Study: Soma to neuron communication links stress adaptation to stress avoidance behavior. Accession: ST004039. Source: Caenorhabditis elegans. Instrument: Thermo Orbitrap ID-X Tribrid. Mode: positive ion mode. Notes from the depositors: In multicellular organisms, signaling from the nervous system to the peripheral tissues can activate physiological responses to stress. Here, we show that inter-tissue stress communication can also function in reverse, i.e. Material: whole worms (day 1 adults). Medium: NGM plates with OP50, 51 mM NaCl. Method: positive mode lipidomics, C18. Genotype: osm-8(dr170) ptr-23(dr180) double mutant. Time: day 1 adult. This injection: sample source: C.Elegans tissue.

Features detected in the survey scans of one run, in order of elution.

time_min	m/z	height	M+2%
8.40	824.590	2.2e5	-
8.43	818.570	1.3e6	14
8.43	726.503	2.8e5	-
8.45	831.532	2.7e5	-
8.45	447.347	2.5e5	-
8.45	868.525	2.2e5	-
8.48	830.610	9.7e5	-
8.48	752.522	7.8e5	-
8.48	830.620	7.3e5	-
8.48	411.420	7.0e5	-
8.48	814.596	4.5e5	-
8.48	686.475	3.6e5	-
8.48	830.502	2.8e5	-
8.48	841.560	2.2e5	-
8.48	934.554	1.5e5	-
8.50	917.674	2.1e5	-
8.50	947.686	1.8e5	-
8.53	830.636	2.3e5	-
8.53	1257.345	1.9e5	-
8.53	830.488	1.5e5	-
8.56	723.588	1.1e6	10
8.56	830.528	3.0e5	-
8.56	760.549	2.5e5	-
8.56	362.298	2.3e5	-
8.56	1484.069	2.0e5	51
8.58	1398.020	1.1e6	47
8.58	1348.004	5.8e5	30
8.58	514.483	3.1e5	-
8.58	902.576	1.6e5	-
8.58	784.489	1.5e5	-
8.61	800.591	6.4e5	-
8.61	1309.988	5.0e5	-
8.61	1360.004	5.0e5	42
8.63	724.491	1.8e6	-
8.63	914.575	6.6e5	-
8.63	674.476	3.1e5	-
8.63	836.580	2.1e5	-
8.63	856.585	1.6e5	-
8.66	858.482	7.0e5	30
8.66	886.513	5.4e5	26
8.66	420.259	4.2e5	-
8.66	776.520	4.0e5	-
8.66	899.509	3.3e5	-
8.66	721.585	3.0e5	-
8.66	728.522	2.1e5	-
8.68	812.592	1.9e5	-
8.73	838.607	7.3e5	-
8.73	712.491	6.8e5	-
8.73	827.555	6.4e5	-
8.73	752.521	5.6e5	-
8.73	788.592	2.8e5	-
8.73	810.528	1.5e5	-
8.76	780.506	2.1e5	-
8.78	864.622	1.1e6	17
8.81	854.590	1.5e5	-
8.83	792.592	9.5e5	-
8.83	792.491	3.6e5	-
8.83	810.553	1.9e5	-
8.83	792.629	1.8e5	-
8.83	1206.325	1.5e5	-
8.83	878.577	1.5e5	-
8.86	804.046	3.6e5	-
8.86	879.659	2.4e5	-
8.86	893.672	2.3e5	-
8.86	1199.316	1.7e5	-
8.88	1481.107	2.0e5	-
8.94	852.551	8.6e5	13
8.94	888.622	5.1e5	20
8.94	762.564	3.7e5	-
8.96	724.491	5.3e5	-
8.96	788.591	4.8e5	-
8.96	840.551	3.8e5	-
8.96	876.622	1.7e5	-
8.99	752.520	1.0e6	-
9.01	436.342	5.6e5	-
9.01	404.264	3.6e5	-
9.01	408.259	3.0e5	-
9.01	334.222	2.6e5	-
9.01	388.269	2.3e5	-
9.01	464.285	2.2e5	-
9.01	290.196	1.8e5	-
9.01	422.275	1.7e5	-
9.01	378.249	1.7e5	-
9.04	346.222	4.4e5	-
9.04	406.244	4.2e5	-
9.04	350.217	3.4e5	-
9.04	390.249	3.3e5	-
9.04	413.266	2.7e5	-
9.04	306.191	2.5e5	-
9.04	352.233	2.2e5	-
9.04	462.306	2.0e5	-
9.04	418.280	1.7e5	-
9.04	450.306	1.6e5	-
9.06	827.555	2.6e5	-
9.06	374.254	2.0e5	-
9.06	406.280	1.5e5	-
9.09	662.476	6.5e5	-
9.09	856.585	3.1e5	-
9.09	448.291	2.9e5	-
9.11	790.535	1.7e6	-
